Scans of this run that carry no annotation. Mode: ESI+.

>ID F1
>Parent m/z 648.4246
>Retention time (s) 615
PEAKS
117.053 [1.0]
157.122 [1.1]
533.345 [0.9]
590.061 [1.7]
623.746 [1.3]
624.082 [3.0]
624.421 [2.5]
624.753 [1.8]
628.752 [1.2]
630.903 [0.9]
634.415 [1.7]
634.662 [1.0]
644.757 [0.9]
645.162 [1.1]
645.423 [22.3]
645.671 [21.6]
645.923 [24.2]
645.990 [1.0]
646.169 [18.7]
646.419 [11.1]
646.667 [5.9]
646.902 [3.1]
648.426 [100.0]

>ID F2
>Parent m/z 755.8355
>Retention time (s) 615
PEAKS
184.071 [4.8]
707.130 [1.1]
707.469 [1.0]
718.717 [1.4]
718.971 [1.6]
719.219 [1.2]
720.489 [2.3]
720.993 [1.7]
731.154 [1.1]
731.479 [3.8]
731.818 [5.4]
732.156 [3.4]
732.484 [1.0]
736.158 [2.4]
736.489 [1.9]
736.825 [1.2]
752.133 [1.0]
752.471 [2.2]
752.710 [1.2]
752.807 [1.4]
752.960 [1.4]
753.134 [1.1]
753.209 [1.8]
753.467 [2.2]
753.664 [1.1]
753.706 [1.2]
753.964 [1.1]
755.836 [100.0]

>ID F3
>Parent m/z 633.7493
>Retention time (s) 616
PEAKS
90.976 [1.4]
157.121 [1.1]
158.963 [4.1]
226.949 [9.9]
590.060 [3.6]
590.395 [2.0]
590.734 [1.4]
609.405 [3.1]
609.738 [2.9]
610.077 [1.8]
630.385 [1.0]
630.476 [1.1]
630.906 [2.9]
631.159 [2.6]
631.388 [4.5]
631.485 [7.7]
631.630 [3.4]
631.882 [2.2]
632.077 [1.7]
632.129 [2.3]
633.749 [100.0]

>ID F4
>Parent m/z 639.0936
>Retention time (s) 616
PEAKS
117.090 [0.8]
158.960 [0.8]
226.948 [1.3]
590.397 [3.1]
590.723 [1.8]
614.415 [0.8]
614.734 [1.0]
618.741 [6.9]
619.076 [7.7]
619.407 [4.1]
619.744 [1.4]
620.408 [1.2]
635.401 [1.3]
635.661 [2.2]
635.911 [1.0]
636.176 [0.8]
637.414 [0.9]
639.093 [100.0]

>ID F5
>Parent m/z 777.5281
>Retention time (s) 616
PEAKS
157.120 [1.0]
748.506 [1.7]
749.009 [0.9]
755.501 [4.2]
755.835 [6.5]
756.169 [4.3]
756.503 [2.3]
756.840 [0.8]
774.469 [1.1]
774.728 [0.8]
774.845 [1.0]
774.978 [1.1]
775.181 [1.7]
775.505 [2.1]
775.845 [2.0]
777.528 [100.0]

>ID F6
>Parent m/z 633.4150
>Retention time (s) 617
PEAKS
157.120 [1.0]
158.962 [4.8]
226.949 [9.2]
590.061 [2.4]
590.393 [2.4]
590.721 [1.8]
609.413 [3.5]
609.741 [2.7]
610.081 [2.4]
614.065 [1.0]
629.743 [1.0]
630.086 [1.8]
630.424 [1.0]
630.475 [1.6]
630.905 [2.8]
631.160 [3.4]
631.395 [3.2]
631.486 [4.2]
631.628 [2.7]
631.884 [2.6]
633.415 [100.0]

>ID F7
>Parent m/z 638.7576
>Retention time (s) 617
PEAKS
157.123 [0.8]
158.961 [1.3]
226.949 [1.3]
590.060 [2.2]
590.390 [2.3]
590.730 [1.1]
618.743 [6.6]
619.078 [5.2]
619.411 [3.7]
619.740 [1.4]
620.167 [0.8]
634.681 [0.8]
635.164 [3.5]
635.411 [6.4]
635.657 [3.2]
635.904 [1.6]
636.154 [1.5]
638.759 [100.0]

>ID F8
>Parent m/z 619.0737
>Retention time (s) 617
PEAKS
157.118 [0.9]
331.950 [0.9]
393.966 [1.5]
413.972 [1.6]
415.970 [1.3]
455.983 [1.3]
475.988 [2.2]
477.984 [5.1]
540.000 [10.6]
541.002 [1.6]
558.014 [3.1]
616.394 [1.3]
616.887 [1.0]
617.135 [0.9]
617.408 [1.0]
619.074 [100.0]

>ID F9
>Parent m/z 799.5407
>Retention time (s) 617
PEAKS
157.122 [1.0]
184.071 [0.8]
740.829 [0.8]
741.163 [1.2]
741.492 [0.8]
755.495 [2.3]
755.834 [2.3]
756.171 [1.8]
774.847 [0.7]
775.185 [0.7]
775.514 [0.7]
776.168 [0.7]
780.513 [1.1]
780.763 [0.7]
781.012 [0.9]
781.263 [0.6]
781.511 [0.8]
782.739 [0.6]
795.543 [1.2]
795.858 [1.4]
796.050 [0.8]
796.491 [1.7]
796.745 [0.7]
796.997 [1.3]
797.239 [1.0]
797.489 [1.3]
797.735 [0.7]
799.541 [100.0]

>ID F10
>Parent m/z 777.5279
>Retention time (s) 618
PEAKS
157.120 [0.9]
755.500 [1.4]
755.835 [2.1]
756.171 [1.2]
756.508 [0.9]
774.847 [0.8]
775.185 [0.8]
775.510 [1.1]
775.850 [0.6]
777.529 [100.0]

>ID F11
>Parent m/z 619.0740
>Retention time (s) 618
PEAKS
117.089 [1.4]
157.123 [1.9]
175.130 [1.1]
331.948 [1.0]
351.957 [1.2]
393.966 [2.4]
413.969 [1.6]
415.965 [1.3]
429.281 [1.1]
455.985 [1.2]
475.993 [1.2]
477.983 [3.7]
540.003 [12.0]
541.007 [1.7]
558.008 [3.0]
616.404 [1.5]
616.643 [2.3]
616.897 [1.8]
619.075 [100.0]

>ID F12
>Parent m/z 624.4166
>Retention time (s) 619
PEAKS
477.986 [3.0]
539.999 [9.0]
558.010 [2.8]
604.063 [3.8]
604.396 [4.4]
622.022 [100.0]
624.417 [72.9]

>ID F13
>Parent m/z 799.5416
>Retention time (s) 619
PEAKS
157.121 [1.4]
184.072 [1.0]
226.948 [1.0]
651.428 [0.8]
740.823 [1.0]
741.166 [1.5]
741.499 [1.3]
741.827 [0.7]
755.496 [1.6]
755.839 [2.6]
756.167 [1.2]
774.853 [1.3]
775.185 [1.7]
775.507 [1.6]
780.511 [2.0]
780.759 [1.1]
781.004 [1.3]
781.253 [1.0]
782.732 [0.9]
795.537 [1.2]
795.857 [1.6]
796.169 [1.1]
796.490 [1.0]
796.743 [1.6]
796.987 [1.3]
797.234 [1.1]
797.478 [0.8]
799.541 [100.0]

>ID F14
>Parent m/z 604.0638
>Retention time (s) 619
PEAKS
158.963 [1.0]
226.946 [2.3]
233.172 [1.1]
313.194 [0.9]
429.280 [0.8]
574.383 [1.0]
590.384 [1.0]
600.732 [2.4]
601.066 [0.9]
601.883 [1.5]
602.141 [1.7]
602.391 [2.2]
604.064 [100.0]

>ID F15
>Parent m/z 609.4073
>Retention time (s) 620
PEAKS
575.375 [0.8]
589.392 [1.2]
589.722 [1.0]
590.062 [5.5]
590.395 [3.6]
590.731 [1.7]
591.067 [0.5]
609.408 [100.0]

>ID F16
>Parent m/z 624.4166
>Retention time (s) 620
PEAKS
477.984 [3.9]
539.999 [11.2]
558.013 [3.6]
604.063 [4.2]
604.401 [3.9]
622.023 [100.0]
624.417 [89.7]

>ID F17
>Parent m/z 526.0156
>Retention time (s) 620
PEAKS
129.987 [1.5]
158.962 [2.4]
184.884 [2.7]
252.869 [1.6]
322.858 [1.5]
522.592 [9.5]
523.597 [15.3]
524.356 [1.9]
526.016 [100.0]

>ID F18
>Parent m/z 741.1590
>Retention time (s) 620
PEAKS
255.230 [1.2]
283.261 [1.8]
696.782 [1.2]
697.459 [1.3]
707.459 [1.7]
707.716 [2.0]
707.964 [2.2]
716.808 [6.7]
717.143 [7.5]
717.476 [4.8]
717.809 [1.8]
721.481 [2.4]
721.816 [2.8]
722.144 [2.4]
722.481 [1.6]
727.201 [2.0]
737.450 [3.9]
737.698 [4.9]
737.801 [1.3]
737.951 [8.4]
738.143 [1.5]
738.206 [6.7]
738.453 [4.6]
738.704 [4.4]
738.948 [3.1]
739.207 [2.0]
739.447 [2.1]
741.161 [100.0]

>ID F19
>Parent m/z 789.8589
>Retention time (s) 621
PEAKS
157.122 [0.9]
184.071 [6.1]
491.313 [0.9]
649.512 [2.3]
650.514 [0.9]
665.439 [0.9]
740.834 [1.0]
741.160 [2.5]
741.499 [1.7]
755.497 [1.2]
765.495 [1.0]
769.500 [0.9]
769.757 [1.4]
770.177 [1.1]
770.258 [1.0]
770.511 [1.7]
771.469 [1.1]
771.722 [1.2]
786.011 [2.9]
786.164 [1.0]
786.218 [0.8]
786.509 [4.6]
786.824 [1.9]
787.021 [1.9]
787.161 [1.2]
787.515 [1.3]
789.860 [100.0]

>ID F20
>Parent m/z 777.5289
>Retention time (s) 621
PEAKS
157.120 [0.7]
774.849 [1.4]
775.184 [1.9]
775.517 [1.3]
775.849 [0.7]
777.529 [100.0]

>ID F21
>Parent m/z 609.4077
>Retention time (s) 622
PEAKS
117.089 [0.5]
589.390 [0.6]
590.064 [1.1]
590.397 [0.8]
609.408 [100.0]

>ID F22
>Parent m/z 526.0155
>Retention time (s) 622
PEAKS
158.962 [1.2]
184.883 [1.3]
522.594 [5.7]
523.598 [10.1]
526.016 [100.0]

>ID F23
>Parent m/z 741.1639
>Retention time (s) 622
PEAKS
255.229 [4.1]
283.260 [12.3]
284.264 [2.2]
311.292 [4.5]
312.289 [3.0]
340.317 [5.2]
368.346 [1.7]
707.460 [1.6]
707.710 [2.7]
707.961 [1.9]
716.809 [5.1]
717.146 [5.2]
717.477 [3.8]
717.814 [1.9]
721.481 [2.6]
721.814 [2.0]
722.147 [1.9]
726.693 [1.6]
737.454 [3.9]
737.699 [7.9]
737.947 [8.1]
738.198 [5.5]
738.453 [4.9]
738.702 [5.3]
738.954 [3.5]
739.208 [2.5]
739.465 [2.1]
741.162 [100.0]

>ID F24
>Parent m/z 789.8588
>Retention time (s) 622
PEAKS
184.072 [5.2]
649.515 [2.1]
650.515 [1.3]
740.832 [1.5]
741.158 [1.6]
741.494 [1.3]
741.841 [1.2]
765.518 [1.6]
765.846 [1.4]
769.501 [1.1]
769.752 [2.0]
770.007 [1.8]
770.175 [1.2]
770.258 [0.9]
770.510 [2.4]
770.848 [1.1]
771.227 [0.8]
771.478 [1.1]
771.725 [1.1]
786.018 [2.0]
786.229 [0.9]
786.518 [3.5]
786.731 [1.2]
786.824 [1.2]
787.029 [1.6]
787.166 [1.3]
787.507 [1.5]
789.860 [100.0]

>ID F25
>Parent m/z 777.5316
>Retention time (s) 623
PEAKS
157.121 [0.6]
774.852 [2.5]
775.186 [3.2]
775.520 [2.3]
775.853 [1.3]
777.532 [100.0]

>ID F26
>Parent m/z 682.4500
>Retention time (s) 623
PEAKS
157.120 [3.3]
226.951 [1.6]
624.414 [2.0]
624.751 [1.7]
658.106 [7.2]
658.438 [6.2]
658.780 [1.6]
659.111 [1.7]
663.109 [1.5]
668.149 [2.0]
668.422 [2.2]
668.907 [1.6]
670.942 [1.7]
678.917 [5.3]
679.165 [6.0]
679.416 [8.5]
679.668 [5.3]
679.820 [2.1]
679.920 [3.3]
680.016 [1.8]
680.168 [3.0]
680.423 [2.3]
680.626 [1.5]
682.450 [100.0]

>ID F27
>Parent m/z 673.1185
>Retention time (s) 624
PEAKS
265.960 [2.4]
648.100 [1.8]
648.435 [1.8]
648.766 [1.9]
649.102 [2.2]
652.763 [6.8]
653.100 [5.7]
653.428 [3.8]
653.775 [2.6]
656.909 [1.7]
657.150 [1.8]
659.927 [4.1]
660.188 [3.6]
660.433 [2.4]
670.447 [4.3]
670.695 [2.7]
670.940 [56.3]
671.102 [3.4]
671.191 [70.8]
671.441 [59.1]
673.120 [100.0]

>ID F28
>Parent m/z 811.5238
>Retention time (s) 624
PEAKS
777.410 [2.1]
777.532 [100.0]
778.034 [94.9]
778.535 [52.2]
779.035 [18.3]
779.539 [4.7]
789.530 [16.5]
789.863 [23.7]
790.198 [15.7]
790.528 [8.5]
790.860 [2.9]
808.874 [5.4]
809.212 [7.9]
809.537 [8.6]
809.872 [9.8]
811.515 [2.8]

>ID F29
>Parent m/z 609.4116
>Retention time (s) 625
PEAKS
608.067 [1.0]
608.402 [0.9]
608.740 [14.1]
609.075 [14.3]
609.412 [97.1]
609.746 [100.0]

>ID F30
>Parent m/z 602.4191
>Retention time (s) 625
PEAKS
115.075 [66.1]
117.090 [100.0]
175.132 [70.3]
226.952 [32.7]
233.173 [53.1]
313.196 [35.4]
331.209 [42.5]
342.217 [36.1]
351.222 [39.9]
371.237 [40.0]
380.245 [60.9]
389.248 [70.3]
409.265 [68.3]
409.767 [26.6]
429.284 [29.5]
438.285 [50.6]
438.789 [24.2]
447.293 [82.2]
448.302 [26.3]
467.308 [54.8]
467.812 [26.3]
496.330 [24.4]
496.825 [25.5]
525.356 [40.8]
525.851 [29.1]
554.371 [39.6]
599.733 [38.7]
600.067 [28.1]

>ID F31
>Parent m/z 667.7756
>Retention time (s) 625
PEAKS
157.121 [2.1]
226.949 [2.6]
313.195 [1.4]
389.249 [1.4]
609.412 [3.1]
609.753 [3.8]
610.077 [2.8]
643.423 [1.3]
643.773 [1.7]
648.096 [1.9]
649.426 [1.9]
664.196 [1.3]
664.442 [3.0]
664.913 [1.6]
665.167 [2.3]
665.410 [1.7]
665.455 [1.6]
665.665 [1.5]
666.114 [2.1]
666.218 [1.6]
667.777 [100.0]

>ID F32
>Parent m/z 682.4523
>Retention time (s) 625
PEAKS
175.133 [2.2]
638.098 [1.8]
657.437 [4.3]
657.769 [3.2]
658.110 [12.0]
658.439 [7.4]
658.780 [7.6]
659.114 [2.4]
664.170 [1.7]
668.400 [1.9]
678.919 [2.8]
679.173 [5.6]
679.424 [5.8]
679.452 [5.1]
679.673 [3.6]
679.916 [4.8]
680.178 [2.4]
680.426 [4.7]
682.452 [100.0]

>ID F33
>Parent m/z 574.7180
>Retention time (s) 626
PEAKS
561.032 [1.3]
571.042 [1.3]
571.385 [2.1]
571.715 [2.4]
572.058 [1.4]
573.123 [1.2]
574.718 [100.0]

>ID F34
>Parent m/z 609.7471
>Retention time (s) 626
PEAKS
608.403 [0.6]
608.741 [13.9]
609.075 [12.4]
609.150 [0.6]
609.412 [97.5]
609.603 [0.6]
609.747 [100.0]
610.081 [59.6]

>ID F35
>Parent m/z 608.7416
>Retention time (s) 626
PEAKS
117.092 [1.4]
175.132 [1.3]
371.242 [1.1]
389.250 [1.6]
438.290 [1.1]
447.293 [2.2]
505.334 [1.3]
604.537 [1.1]
605.405 [1.1]
608.740 [100.0]

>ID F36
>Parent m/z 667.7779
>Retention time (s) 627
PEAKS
158.963 [2.0]
226.949 [3.6]
609.416 [4.0]
609.745 [4.8]
610.083 [2.9]
623.426 [1.2]
624.095 [1.3]
643.434 [4.1]
643.772 [2.5]
644.107 [1.2]
648.103 [1.8]
648.434 [1.9]
648.777 [1.3]
649.435 [4.2]
649.676 [1.3]
664.448 [2.2]
665.158 [1.6]
665.429 [2.8]
666.116 [1.6]
667.778 [100.0]

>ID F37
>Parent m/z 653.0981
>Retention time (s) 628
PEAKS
157.121 [1.4]
226.949 [2.5]
317.207 [9.7]
318.211 [1.4]
339.284 [1.8]
373.231 [2.3]
609.409 [5.5]
609.749 [7.5]
610.068 [2.9]
610.414 [1.8]
628.756 [2.2]
629.091 [2.3]
629.427 [1.9]
649.180 [1.4]
649.425 [3.6]
649.678 [10.1]
649.921 [6.8]
650.176 [4.3]
650.405 [2.2]
650.659 [1.5]
650.917 [1.4]
651.427 [2.5]
653.099 [100.0]

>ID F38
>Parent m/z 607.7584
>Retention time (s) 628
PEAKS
175.131 [71.6]
331.206 [77.5]
380.246 [60.1]
389.247 [69.7]
447.289 [86.3]
496.327 [61.8]
505.326 [57.5]
563.380 [74.6]
604.407 [54.8]
604.748 [100.0]
605.067 [56.7]
605.409 [92.2]
605.470 [82.2]

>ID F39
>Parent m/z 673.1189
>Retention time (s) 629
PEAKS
265.964 [1.8]
609.414 [2.2]
648.110 [2.1]
648.441 [2.1]
648.781 [1.6]
652.770 [3.7]
653.100 [4.6]
653.449 [1.7]
659.936 [1.7]
660.186 [1.6]
660.685 [2.2]
670.455 [2.3]
670.940 [21.6]
671.191 [29.6]
671.439 [30.7]
673.117 [100.0]

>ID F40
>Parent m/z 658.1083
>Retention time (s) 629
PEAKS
117.053 [2.7]
175.137 [2.3]
317.207 [19.2]
318.214 [3.9]
339.280 [2.0]
373.236 [3.8]
505.334 [2.2]
609.405 [6.1]
609.745 [5.2]
610.077 [4.6]
638.091 [3.9]
638.424 [3.5]
638.760 [2.0]
655.353 [1.9]
655.487 [90.8]
656.492 [42.3]
658.109 [100.0]

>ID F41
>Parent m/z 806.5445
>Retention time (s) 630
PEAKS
99.079 [0.6]
157.121 [1.3]
184.072 [0.8]
803.510 [0.5]
804.185 [2.4]
804.534 [1.9]
804.862 [2.0]
806.546 [100.0]

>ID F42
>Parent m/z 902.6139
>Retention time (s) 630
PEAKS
117.088 [0.6]
157.122 [0.7]
898.561 [0.5]
902.613 [100.0]

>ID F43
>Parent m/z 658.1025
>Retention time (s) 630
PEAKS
157.121 [2.1]
186.106 [1.7]
317.202 [8.7]
318.210 [2.2]
319.216 [2.5]
321.232 [2.0]
373.227 [2.5]
477.298 [1.7]
609.406 [2.3]
609.738 [6.5]
610.075 [4.4]
655.388 [2.7]
655.480 [38.5]
656.355 [1.7]
656.418 [3.9]
656.483 [19.9]
658.103 [100.0]

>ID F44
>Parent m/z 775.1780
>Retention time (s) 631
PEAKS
184.070 [1.0]
226.945 [1.1]
491.313 [0.7]
505.326 [0.9]
651.407 [0.8]
726.490 [0.8]
750.825 [0.8]
751.156 [1.1]
751.498 [1.3]
758.492 [0.9]
758.748 [1.2]
758.989 [1.2]
771.449 [1.3]
771.487 [1.0]
771.664 [0.7]
771.733 [1.3]
771.803 [0.8]
772.018 [1.1]
772.148 [0.8]
773.492 [1.0]
773.608 [0.7]
775.180 [100.0]

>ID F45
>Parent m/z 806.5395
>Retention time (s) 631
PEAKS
157.119 [1.1]
804.189 [0.6]
804.521 [0.8]
804.859 [0.7]
806.540 [100.0]

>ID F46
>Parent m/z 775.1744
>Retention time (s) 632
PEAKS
175.130 [0.8]
226.944 [0.8]
723.474 [0.7]
750.819 [2.4]
751.149 [2.0]
751.494 [1.0]
751.814 [0.9]
755.831 [0.9]
758.483 [1.5]
758.739 [2.4]
758.992 [1.7]
759.239 [2.1]
759.490 [1.0]
771.470 [1.7]
771.725 [0.8]
771.822 [1.4]
771.961 [1.3]
772.476 [1.3]
772.791 [0.7]
773.481 [1.5]
775.174 [100.0]

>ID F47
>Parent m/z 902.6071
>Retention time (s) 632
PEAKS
115.071 [0.6]
117.087 [0.5]
175.129 [0.6]
186.120 [0.7]
226.948 [0.6]
233.170 [0.6]
362.921 [0.5]
389.240 [0.6]
447.277 [0.5]
505.314 [0.7]
857.574 [0.6]
857.894 [1.0]
858.232 [1.0]
898.878 [1.1]
899.216 [0.8]
899.544 [0.5]
902.606 [100.0]

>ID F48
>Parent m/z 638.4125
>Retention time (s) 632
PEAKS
47.965 [1.3]
90.974 [1.5]
117.089 [2.2]
129.985 [1.4]
158.961 [7.9]
226.947 [8.2]
227.943 [1.6]
301.168 [1.3]
609.737 [2.2]
623.644 [1.4]
634.656 [1.7]
634.905 [8.3]
635.078 [2.6]
635.151 [6.7]
635.393 [4.1]
636.371 [1.4]
638.413 [100.0]

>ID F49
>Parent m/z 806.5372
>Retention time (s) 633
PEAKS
157.118 [1.0]
804.514 [0.5]
806.537 [100.0]

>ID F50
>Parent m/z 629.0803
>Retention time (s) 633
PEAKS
115.071 [1.1]
117.087 [0.7]
319.211 [1.0]
594.704 [1.4]
595.048 [1.5]
608.724 [1.2]
609.062 [2.2]
609.401 [11.1]
609.731 [8.4]
610.069 [4.7]
610.399 [2.0]
627.142 [1.7]
627.399 [9.7]
629.080 [100.0]

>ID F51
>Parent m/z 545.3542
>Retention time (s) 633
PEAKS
545.354 [100.0]
545.688 [79.4]

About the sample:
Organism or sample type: Mus musculus
Mass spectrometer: impact
Preparation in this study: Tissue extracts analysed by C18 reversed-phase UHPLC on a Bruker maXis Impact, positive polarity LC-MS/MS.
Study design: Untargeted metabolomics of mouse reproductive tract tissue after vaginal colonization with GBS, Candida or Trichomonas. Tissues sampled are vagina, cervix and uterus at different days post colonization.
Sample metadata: treatment: Candida colonization; material: vagina; method: C18 RP-UHPLC positive maXis Impact
Repository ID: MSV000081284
